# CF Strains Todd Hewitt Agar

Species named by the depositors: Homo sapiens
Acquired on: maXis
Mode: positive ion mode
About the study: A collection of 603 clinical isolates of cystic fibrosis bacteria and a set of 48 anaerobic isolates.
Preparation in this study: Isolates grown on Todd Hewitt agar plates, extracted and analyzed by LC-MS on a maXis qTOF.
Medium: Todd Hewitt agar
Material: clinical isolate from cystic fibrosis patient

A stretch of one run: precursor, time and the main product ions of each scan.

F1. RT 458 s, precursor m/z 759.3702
#Peak m/z | int [%]
723.3853 | 100
525.2308 | 57
724.3985 | 30
526.2433 | 18
553.2629 | 16
402.1978 | 15
84.0765 | 14
540.7817 | 14
286.1461 | 13
429.6531 | 13

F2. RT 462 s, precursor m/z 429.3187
#Peak m/z | int [%]
429.3182 | 100
86.0936 | 13
311.7679 | 13
132.0985 | 13
273.8591 | 12
272.9518 | 11
304.1907 | 10
206.9551 | 9
235.0515 | 9
245.1544 | 9

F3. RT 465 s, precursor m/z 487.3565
#Peak m/z | int [%]
487.3590 | 100
413.2557 | 15
469.2760 | 15
309.9413 | 13
258.0017 | 13
266.9126 | 13
229.9497 | 12
422.2349 | 12
291.1306 | 12
273.1091 | 11

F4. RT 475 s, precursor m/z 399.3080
#Peak m/z | int [%]
399.3102 | 100
111.0455 | 14
264.7833 | 14
308.9764 | 14
372.0854 | 14
125.1038 | 13
249.0446 | 12
213.0563 | 11
293.2107 | 11
149.0587 | 10

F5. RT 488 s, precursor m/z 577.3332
#Peak m/z | int [%]
379.1720 | 100
380.1722 | 27
407.2014 | 24
149.0176 | 16
233.1116 | 14
577.3333 | 13
104.9943 | 13
215.0954 | 8
575.4176 | 8
146.0669 | 7

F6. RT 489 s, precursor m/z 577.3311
#Peak m/z | int [%]
379.1698 | 100
407.2019 | 30
233.1130 | 19
380.1736 | 17
577.3290 | 17
149.0147 | 9
408.2069 | 7
275.1204 | 7
317.9832 | 6
104.9950 | 5

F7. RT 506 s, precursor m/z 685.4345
#Peak m/z | int [%]
353.2653 | 100
685.4323 | 63
354.2686 | 14
519.2542 | 7
355.2675 | 7
90.9750 | 6
133.0850 | 6
353.3190 | 6
245.8643 | 5
594.1596 | 5

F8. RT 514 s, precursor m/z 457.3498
#Peak m/z | int [%]
457.3498 | 100
125.0306 | 11
102.0939 | 10
102.9695 | 9
163.1099 | 9
295.2327 | 9
388.0716 | 9
344.2287 | 8
295.0961 | 8
277.2150 | 8

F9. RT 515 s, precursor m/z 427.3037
#Peak m/z | int [%]
427.3029 | 100
425.2866 | 81
131.0111 | 16
80.9528 | 13
156.0588 | 12
421.6889 | 12
425.3514 | 12
226.9577 | 12
301.1511 | 12
372.1759 | 12

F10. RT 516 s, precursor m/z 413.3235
#Peak m/z | int [%]
413.3237 | 100
158.9353 | 16
254.9842 | 13
270.9066 | 12
295.2090 | 12
219.1790 | 11
114.8740 | 11
186.9149 | 11
300.2651 | 10
172.0936 | 10

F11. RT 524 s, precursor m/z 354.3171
#Peak m/z | int [%]
172.0750 | 100
115.0720 | 71
126.9695 | 59
270.1801 | 54
159.0708 | 50
99.0615 | 43
242.1534 | 42
158.0589 | 40
237.0455 | 37
200.1088 | 36

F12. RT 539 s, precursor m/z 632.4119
#Peak m/z | int [%]
632.4095 | 100
303.2383 | 19
460.2655 | 17
573.3903 | 17
572.3806 | 16
301.2077 | 16
308.1494 | 15
87.0425 | 14
422.4199 | 14
115.0765 | 13

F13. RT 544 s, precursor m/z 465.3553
#Peak m/z | int [%]
465.3565 | 100
353.2421 | 16
354.2280 | 9
250.1508 | 8
121.1489 | 8
219.1846 | 8
242.9493 | 8
133.0828 | 8
380.3098 | 7
264.2047 | 7

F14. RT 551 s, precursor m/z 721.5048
#Peak m/z | int [%]
685.4368 | 100
551.5024 | 24
578.5319 | 17
577.5284 | 16
118.0811 | 16
552.4894 | 16
158.1214 | 15
607.3859 | 14
553.3282 | 14
663.4413 | 14

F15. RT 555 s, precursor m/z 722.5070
#Peak m/z | int [%]
685.4375 | 100
686.4368 | 23
551.5005 | 19
551.3309 | 11
552.5001 | 10
607.3961 | 8
205.0834 | 7
655.3019 | 6
649.4730 | 6
496.2878 | 6

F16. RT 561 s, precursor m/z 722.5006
#Peak m/z | int [%]
685.4339 | 100
686.4391 | 19
719.4556 | 12
551.3223 | 9
607.3955 | 9
117.1130 | 8
685.5204 | 7
653.3116 | 7
683.8627 | 7
608.4017 | 6

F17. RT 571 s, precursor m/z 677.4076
#Peak m/z | int [%]
551.3256 | 100
607.3921 | 79
495.2653 | 63
663.4510 | 63
608.4000 | 26
552.3292 | 25
496.2722 | 17
664.4584 | 11
424.7672 | 10
439.2050 | 10

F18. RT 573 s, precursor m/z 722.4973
#Peak m/z | int [%]
685.4369 | 100
551.3318 | 19
686.4413 | 17
607.3889 | 13
663.4515 | 12
608.3997 | 11
495.2700 | 9
685.5070 | 6
496.2628 | 6
685.0273 | 5

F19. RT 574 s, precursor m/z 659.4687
#Peak m/z | int [%]
495.2666 | 100
551.3293 | 53
607.3936 | 34
439.2025 | 31
320.8651 | 14
521.4501 | 13
474.8566 | 11
519.2462 | 11
233.1751 | 10
223.0960 | 10

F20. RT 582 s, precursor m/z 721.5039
#Peak m/z | int [%]
685.4332 | 100
495.2659 | 24
551.3228 | 22
663.4462 | 19
607.3922 | 19
664.4572 | 19
686.4483 | 12
608.3918 | 11
577.5168 | 11
665.4407 | 9

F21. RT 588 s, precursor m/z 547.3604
#Peak m/z | int [%]
413.2659 | 100
157.0829 | 87
301.1402 | 22
414.2672 | 20
413.3274 | 12
263.1782 | 7
158.0831 | 7
108.9648 | 7
273.1324 | 7
390.2675 | 7

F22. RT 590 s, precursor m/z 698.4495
#Peak m/z | int [%]
698.4461 | 100
229.1397 | 20
203.1264 | 18
413.2635 | 15
414.2615 | 13
591.3849 | 10
147.0989 | 10
185.1138 | 9
200.1255 | 9
87.0416 | 9

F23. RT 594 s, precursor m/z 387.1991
#Peak m/z | int [%]
149.0233 | 100
387.1951 | 21
184.8981 | 12
149.0806 | 11
297.2753 | 11
262.9718 | 10
283.8908 | 10
324.3284 | 9
175.0502 | 9
277.1917 | 9

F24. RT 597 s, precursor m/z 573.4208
#Peak m/z | int [%]
573.4195 | 100
247.1080 | 31
461.2881 | 25
248.0887 | 20
527.3711 | 20
202.1180 | 20
462.3044 | 18
332.2365 | 17
371.7325 | 17
359.3012 | 15

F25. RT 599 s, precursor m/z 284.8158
#Peak m/z | int [%]
175.0625 | 100
186.0543 | 69
146.0607 | 28
187.0583 | 24
174.0570 | 19
214.0822 | 18
147.0641 | 17
174.2071 | 14
144.0463 | 14
188.0713 | 14

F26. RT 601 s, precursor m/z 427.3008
#Peak m/z | int [%]
427.3033 | 100
425.2901 | 20
424.3255 | 18
425.3573 | 18
198.1791 | 16
95.0858 | 15
176.0485 | 14
163.0007 | 13
230.0707 | 13
259.0089 | 13

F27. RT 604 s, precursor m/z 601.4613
#Peak m/z | int [%]
601.4611 | 100
104.9962 | 17
226.9462 | 14
103.9842 | 14
95.1126 | 14
581.4200 | 13
259.1199 | 13
194.0859 | 12
260.1193 | 12
518.3335 | 12

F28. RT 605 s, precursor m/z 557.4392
#Peak m/z | int [%]
557.4379 | 100
184.8993 | 11
95.0857 | 8
149.1291 | 7
521.2083 | 7
228.1987 | 7
207.0607 | 7
495.8152 | 7
263.1522 | 6
85.1022 | 6

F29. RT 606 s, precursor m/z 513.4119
#Peak m/z | int [%]
513.4130 | 100
511.3891 | 3
369.0971 | 3
147.8333 | 3
340.2827 | 3
469.2769 | 3
158.9602 | 3
510.4366 | 3
283.0609 | 2
266.9521 | 2

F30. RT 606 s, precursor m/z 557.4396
#Peak m/z | int [%]
557.4412 | 100
554.8565 | 12
448.2740 | 11
554.5173 | 11
223.0572 | 10
260.1749 | 10
515.2491 | 9
515.3309 | 9
133.0829 | 9
389.0984 | 9

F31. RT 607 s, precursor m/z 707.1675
#Peak m/z | int [%]
707.1689 | 100
551.3276 | 49
300.0692 | 28
607.3896 | 28
301.0532 | 24
356.0677 | 24
355.0686 | 21
563.4918 | 20
664.5093 | 20
663.4477 | 17

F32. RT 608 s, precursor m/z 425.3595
#Peak m/z | int [%]
425.3590 | 100
249.1040 | 7
290.7914 | 5
184.8924 | 5
423.0562 | 5
331.3931 | 5
110.0943 | 5
306.0513 | 5
312.1922 | 5
193.9339 | 5

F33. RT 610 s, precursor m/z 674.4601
#Peak m/z | int [%]
674.4595 | 100
294.1676 | 32
294.1331 | 26
478.3226 | 25
477.3136 | 25
502.3165 | 24
392.2886 | 23
421.2549 | 21
335.2177 | 20
391.2774 | 20

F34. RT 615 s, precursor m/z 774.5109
#Peak m/z | int [%]
774.5120 | 100
772.5067 | 12
714.4913 | 12
352.7971 | 8
195.0044 | 7
334.1619 | 7
771.4952 | 7
350.1561 | 7
712.4757 | 6
715.5026 | 5

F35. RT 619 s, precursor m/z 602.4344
#Peak m/z | int [%]
602.4330 | 100
600.4249 | 52
225.0741 | 38
545.3754 | 24
490.3160 | 23
227.0851 | 16
493.2773 | 15
317.1739 | 13
489.3152 | 13
208.0594 | 12

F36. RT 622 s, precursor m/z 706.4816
#Peak m/z | int [%]
663.4540 | 100
706.4747 | 77
647.4636 | 26
216.9234 | 22
379.3009 | 20
288.1627 | 18
481.3052 | 17
607.3872 | 16
646.4600 | 16
302.9771 | 16

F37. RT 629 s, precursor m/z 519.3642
#Peak m/z | int [%]
519.3685 | 100
408.2406 | 12
363.1699 | 11
146.9135 | 11
271.1840 | 11
407.2399 | 11
277.1714 | 10
158.9624 | 10
216.9298 | 9
419.2947 | 9

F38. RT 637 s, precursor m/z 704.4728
#Peak m/z | int [%]
701.5051 | 100
704.4693 | 62
702.5150 | 36
157.1223 | 32
106.9657 | 21
206.1342 | 19
360.2457 | 18
571.3970 | 18
200.1239 | 18
218.9178 | 18

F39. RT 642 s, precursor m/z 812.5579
#Peak m/z | int [%]
200.1227 | 100
87.0441 | 91
145.0872 | 82
258.1601 | 73
812.5464 | 61
705.5233 | 57
175.0369 | 54
420.8961 | 51
177.1208 | 51
313.7256 | 51

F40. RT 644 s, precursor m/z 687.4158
#Peak m/z | int [%]
687.4166 | 100
549.4890 | 80
685.4338 | 38
260.1595 | 23
644.4449 | 21
523.4729 | 19
164.0062 | 16
143.1147 | 16
684.4310 | 15
618.5177 | 15

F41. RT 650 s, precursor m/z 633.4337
#Peak m/z | int [%]
633.4318 | 100
521.3030 | 34
631.3979 | 25
226.9495 | 21
631.4896 | 20
523.3331 | 18
147.0078 | 17
364.8510 | 17
557.4677 | 15
174.1415 | 15

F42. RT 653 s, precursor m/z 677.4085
#Peak m/z | int [%]
677.4050 | 100
675.4552 | 28
482.5263 | 27
279.1943 | 18
307.2004 | 16
335.2333 | 16
223.1075 | 14
510.5484 | 14
523.3600 | 14
135.0056 | 13

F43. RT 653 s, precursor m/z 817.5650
#Peak m/z | int [%]
817.5662 | 100
815.0298 | 84
815.5372 | 52
814.5472 | 50
760.5034 | 36
283.1242 | 35
756.5206 | 35
166.0938 | 30
294.1814 | 27
148.0871 | 26

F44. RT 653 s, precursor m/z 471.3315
#Peak m/z | int [%]
471.3250 | 100
411.1855 | 18
469.3267 | 15
177.1024 | 14
303.2066 | 14
255.1616 | 14
339.1502 | 14
127.9279 | 13
184.8926 | 13
188.1533 | 13

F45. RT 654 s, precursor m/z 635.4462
#Peak m/z | int [%]
635.4486 | 100
633.4313 | 38
523.3248 | 18
521.3140 | 15
411.1970 | 8
524.3224 | 7
633.5195 | 5
522.2990 | 5
156.1699 | 5
226.9578 | 5

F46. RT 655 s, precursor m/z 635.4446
#Peak m/z | int [%]
635.4442 | 100
633.4260 | 38
523.3176 | 20
521.3052 | 11
226.9521 | 8
522.3124 | 8
304.9797 | 8
158.9703 | 8
409.1841 | 8
314.1888 | 7

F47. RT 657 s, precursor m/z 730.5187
#Peak m/z | int [%]
730.5167 | 100
226.9485 | 17
618.3871 | 14
728.5019 | 14
108.0842 | 12
686.4265 | 12
255.0845 | 11
271.2882 | 11
615.4979 | 11
727.6452 | 11

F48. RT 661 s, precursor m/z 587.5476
#Peak m/z | int [%]
587.5454 | 100
216.9224 | 16
158.9651 | 12
269.0085 | 8
222.0457 | 8
97.0615 | 8
385.1672 | 8
218.9139 | 8
124.0986 | 8
395.8798 | 8

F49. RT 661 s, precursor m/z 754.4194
#Peak m/z | int [%]
754.4216 | 100
448.1665 | 18
597.2592 | 18
226.9510 | 16
462.1825 | 15
448.1978 | 14
216.9272 | 12
280.9409 | 11
737.4081 | 11
750.5208 | 11

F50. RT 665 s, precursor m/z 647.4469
#Peak m/z | int [%]
647.4437 | 100
229.0706 | 27
286.1417 | 14
211.0581 | 12
587.4218 | 12
193.0497 | 12
535.3150 | 11
304.1535 | 10
350.1532 | 9
165.0490 | 8

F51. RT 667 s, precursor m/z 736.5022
#Peak m/z | int [%]
736.4940 | 100
239.0905 | 100
526.2687 | 59
734.4756 | 57
733.4413 | 57
226.9553 | 56
733.4841 | 41
732.4286 | 39
527.2684 | 30
257.1052 | 29

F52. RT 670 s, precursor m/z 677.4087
#Peak m/z | int [%]
677.4141 | 100
162.0556 | 19
211.0997 | 15
120.0619 | 14
216.9307 | 14
513.5406 | 14
607.0222 | 14
298.0302 | 13
300.7786 | 13
336.9869 | 13

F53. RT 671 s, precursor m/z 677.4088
#Peak m/z | int [%]
677.4076 | 100
675.4430 | 23
91.0811 | 15
214.0843 | 14
567.4182 | 13
638.5089 | 13
491.3890 | 12
219.1753 | 12
660.1483 | 12
398.2318 | 11

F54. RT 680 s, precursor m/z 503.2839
#Peak m/z | int [%]
503.2845 | 100
399.2263 | 39
458.2798 | 30
123.1284 | 24
329.7202 | 22
501.3311 | 22
134.0201 | 20
162.0478 | 20
172.0308 | 19
445.2483 | 19

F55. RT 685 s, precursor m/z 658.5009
#Peak m/z | int [%]
658.5005 | 100
656.4864 | 52
544.3572 | 26
546.3724 | 19
547.3735 | 15
545.3627 | 10
433.2402 | 6
434.2479 | 6
226.9518 | 6
181.9500 | 6

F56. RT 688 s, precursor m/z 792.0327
#Peak m/z | int [%]
792.0248 | 100
203.1260 | 95
216.9257 | 68
658.5966 | 63
226.9501 | 60
264.1718 | 60
788.5345 | 57
212.0358 | 56
390.9581 | 56
530.6763 | 51

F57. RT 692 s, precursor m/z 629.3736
#Peak m/z | int [%]
629.3752 | 100
226.9517 | 18
251.1576 | 11
324.9085 | 10
544.1157 | 10
230.9975 | 10
627.4407 | 10
215.0664 | 10
436.8615 | 10
254.8984 | 10

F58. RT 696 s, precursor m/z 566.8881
#Peak m/z | int [%]
226.9539 | 100
362.9235 | 29
228.9505 | 18
176.0692 | 15
158.9631 | 15
320.9183 | 15
310.3109 | 14
410.8475 | 13
501.9435 | 12
240.9829 | 12

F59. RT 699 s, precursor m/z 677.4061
#Peak m/z | int [%]
677.4052 | 100
226.9514 | 24
312.8463 | 21
176.0722 | 21
158.9597 | 18
672.5374 | 17
438.2042 | 17
352.9879 | 16
675.4419 | 16
309.1898 | 16

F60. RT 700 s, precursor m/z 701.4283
#Peak m/z | int [%]
701.4276 | 100
226.9520 | 35
698.9506 | 31
176.0639 | 14
177.0888 | 10
260.1565 | 10
90.9768 | 8
345.0138 | 8
425.3528 | 8
145.9440 | 8

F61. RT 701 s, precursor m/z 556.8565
#Peak m/z | int [%]
216.9243 | 100
354.9169 | 48
226.9547 | 44
211.2434 | 42
128.0783 | 41
525.3957 | 41
382.8874 | 39
179.0518 | 37
158.9752 | 36
357.1449 | 36

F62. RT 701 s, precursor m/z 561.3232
#Peak m/z | int [%]
561.3203 | 100
559.5212 | 45
559.3779 | 44
258.2701 | 17
530.2421 | 16
448.8584 | 15
90.9769 | 14
450.2958 | 14
282.2714 | 13
363.2119 | 13

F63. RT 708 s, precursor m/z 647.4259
#Peak m/z | int [%]
608.4169 | 100
609.4239 | 32
647.4282 | 10
399.2710 | 7
599.5286 | 6
107.9684 | 6
610.4295 | 6
241.0155 | 5
605.8192 | 5
361.2734 | 5

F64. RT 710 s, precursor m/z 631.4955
#Peak m/z | int [%]
530.3785 | 100
474.3118 | 82
475.3234 | 50
586.4391 | 49
531.3806 | 46
587.4417 | 43
418.2598 | 29
628.5321 | 17
589.0209 | 16
586.5023 | 15

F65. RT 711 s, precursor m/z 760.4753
#Peak m/z | int [%]
760.4721 | 100
249.1429 | 14
356.7151 | 13
757.5263 | 13
242.1236 | 13
352.9069 | 12
650.4504 | 12
226.9503 | 12
134.0160 | 12
386.9497 | 12

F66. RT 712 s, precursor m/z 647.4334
#Peak m/z | int [%]
608.4226 | 100
609.4268 | 30
610.4323 | 12
647.4325 | 11
216.9251 | 6
608.1882 | 6
444.9353 | 5
357.0118 | 5
216.1908 | 4
258.9937 | 4

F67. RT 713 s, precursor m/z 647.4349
#Peak m/z | int [%]
608.4224 | 100
609.4263 | 39
226.9543 | 19
176.0643 | 18
218.9245 | 11
610.4349 | 9
210.8880 | 9
288.9656 | 9
176.0458 | 9
480.8385 | 9

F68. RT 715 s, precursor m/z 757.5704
#Peak m/z | int [%]
757.5693 | 100
381.3121 | 18
646.4313 | 18
554.3195 | 17
226.9534 | 16
466.7778 | 15
292.0067 | 15
162.0502 | 15
362.9357 | 14
691.2731 | 14

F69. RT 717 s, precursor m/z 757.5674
#Peak m/z | int [%]
757.5730 | 100
216.9196 | 35
650.4553 | 23
226.9521 | 21
300.9745 | 21
160.9765 | 20
260.1649 | 18
437.8003 | 18
207.1322 | 18
646.4349 | 18

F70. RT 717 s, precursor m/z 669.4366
#Peak m/z | int [%]
669.4388 | 100
226.9520 | 23
475.3028 | 13
527.8965 | 13
163.1097 | 12
228.9260 | 12
667.3737 | 11
158.9637 | 11
649.3786 | 11
352.8419 | 11

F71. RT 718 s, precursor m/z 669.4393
#Peak m/z | int [%]
669.4399 | 100
226.9517 | 54
250.1221 | 15
530.3803 | 15
284.8196 | 14
413.2525 | 13
547.3664 | 13
155.0719 | 13
260.1588 | 12
497.3399 | 12

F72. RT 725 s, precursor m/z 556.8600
#Peak m/z | int [%]
226.9515 | 100
90.9756 | 41
352.8083 | 32
216.9211 | 31
158.9637 | 30
87.0405 | 28
420.7943 | 26
554.5466 | 25
218.9255 | 24
113.1354 | 24

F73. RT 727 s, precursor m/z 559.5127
#Peak m/z | int [%]
559.5168 | 100
515.3186 | 26
557.4523 | 22
226.9510 | 18
216.9236 | 17
536.3550 | 16
516.3095 | 16
282.2975 | 15
490.9784 | 15
272.2613 | 14

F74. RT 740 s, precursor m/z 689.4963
#Peak m/z | int [%]
689.4970 | 100
216.9230 | 29
549.4927 | 26
577.3775 | 24
226.9552 | 23
579.3885 | 19
176.0713 | 15
687.4457 | 13
667.1004 | 13
687.3792 | 12

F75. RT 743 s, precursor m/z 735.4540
#Peak m/z | int [%]
226.9503 | 100
735.4507 | 83
362.9335 | 33
733.5708 | 19
242.2899 | 19
270.9783 | 18
448.3622 | 17
158.9665 | 16
269.8244 | 16
480.3179 | 15

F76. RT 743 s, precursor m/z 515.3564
#Peak m/z | int [%]
515.3545 | 100
176.0670 | 33
184.8914 | 23
175.0362 | 20
513.4091 | 20
216.9274 | 19
496.5022 | 18
229.2302 | 16
378.1189 | 15
470.3090 | 15

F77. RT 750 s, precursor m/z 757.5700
#Peak m/z | int [%]
757.5694 | 100
691.5198 | 26
300.0666 | 25
503.0990 | 25
282.0544 | 21
158.9641 | 21
488.8738 | 20
355.0728 | 20
504.1132 | 20
692.5619 | 18

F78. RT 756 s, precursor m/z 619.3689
#Peak m/z | int [%]
619.3665 | 100
176.0675 | 33
218.9208 | 29
573.3508 | 21
285.0150 | 20
417.0975 | 19
398.0438 | 17
287.0995 | 16
596.0145 | 16
600.4343 | 16

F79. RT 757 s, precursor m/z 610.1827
#Peak m/z | int [%]
355.0699 | 100
285.0063 | 38
281.0472 | 27
356.0695 | 26
418.9932 | 22
239.0928 | 19
358.0582 | 17
299.0600 | 16
420.9940 | 16
149.0459 | 15

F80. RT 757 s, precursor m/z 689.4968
#Peak m/z | int [%]
689.4919 | 100
216.9185 | 89
352.9121 | 42
226.9483 | 35
162.0498 | 28
687.5419 | 28
356.1536 | 28
298.9666 | 27
223.0980 | 27
550.4849 | 27

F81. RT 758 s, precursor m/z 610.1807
#Peak m/z | int [%]
355.0679 | 100
221.0832 | 48
299.0597 | 44
239.0951 | 42
356.0692 | 37
285.0095 | 33
266.9957 | 31
149.0444 | 29
300.0617 | 29
287.0034 | 28

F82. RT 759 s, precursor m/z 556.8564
#Peak m/z | int [%]
226.9509 | 100
158.9624 | 47
553.8465 | 40
87.0475 | 34
362.9359 | 33
270.9799 | 32
322.9583 | 30
284.0097 | 29
513.4378 | 28
414.2646 | 28

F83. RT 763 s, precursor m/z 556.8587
#Peak m/z | int [%]
158.9649 | 100
226.9487 | 68
216.9207 | 61
252.9741 | 36
218.9194 | 34
90.9747 | 33
540.5688 | 29
553.8636 | 28
182.9650 | 28
312.1433 | 28

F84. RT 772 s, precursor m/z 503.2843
#Peak m/z | int [%]
503.2803 | 100
457.2808 | 33
162.0489 | 26
300.9741 | 19
345.2133 | 18
283.2074 | 17
152.9744 | 15
197.8345 | 15
165.0115 | 15
287.0879 | 14

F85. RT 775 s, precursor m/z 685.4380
#Peak m/z | int [%]
685.4402 | 100
226.9501 | 15
342.7887 | 11
545.4666 | 9
275.0583 | 9
359.9508 | 9
586.1592 | 9
683.5540 | 9
90.9734 | 8
390.2527 | 8

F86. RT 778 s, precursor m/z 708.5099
#Peak m/z | int [%]
607.3918 | 100
663.4508 | 51
551.3290 | 35
552.3365 | 33
608.3915 | 32
664.4536 | 27
705.5337 | 26
549.4914 | 21
495.2682 | 20
609.3942 | 19

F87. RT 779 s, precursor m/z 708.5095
#Peak m/z | int [%]
663.4531 | 100
607.3914 | 89
551.3267 | 84
664.4560 | 43
495.2656 | 31
552.3287 | 28
608.3918 | 25
496.2695 | 21
609.4023 | 19
665.4638 | 16

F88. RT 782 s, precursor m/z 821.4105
#Peak m/z | int [%]
685.4348 | 100
686.4373 | 48
819.6545 | 12
687.4447 | 10
226.9518 | 9
522.0477 | 6
156.1355 | 6
478.8427 | 6
174.0493 | 6
496.9974 | 6

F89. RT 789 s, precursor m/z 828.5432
#Peak m/z | int [%]
166.0982 | 100
165.1131 | 36
420.8853 | 16
124.0889 | 14
167.1008 | 14
226.9541 | 13
685.4372 | 10
421.7981 | 8
163.1043 | 8
363.0074 | 7

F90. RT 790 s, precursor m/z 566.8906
#Peak m/z | int [%]
226.9503 | 100
158.9661 | 40
90.9792 | 15
97.9232 | 9
298.9673 | 7
357.8898 | 7
564.3502 | 7
282.2751 | 6
522.9071 | 6
284.3028 | 6

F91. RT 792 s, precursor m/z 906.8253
#Peak m/z | int [%]
242.2843 | 100
226.9514 | 42
362.9282 | 37
498.9024 | 23
663.4545 | 18
430.9150 | 18
243.2865 | 16
664.4483 | 14
566.8912 | 11
608.3904 | 10

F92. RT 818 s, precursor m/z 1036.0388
#Peak m/z | int [%]
943.9897 | 100
805.1831 | 34
820.2292 | 32
944.9949 | 31
841.9891 | 20
794.4507 | 19
115.0358 | 17
331.0132 | 17
747.4890 | 16
769.4312 | 15
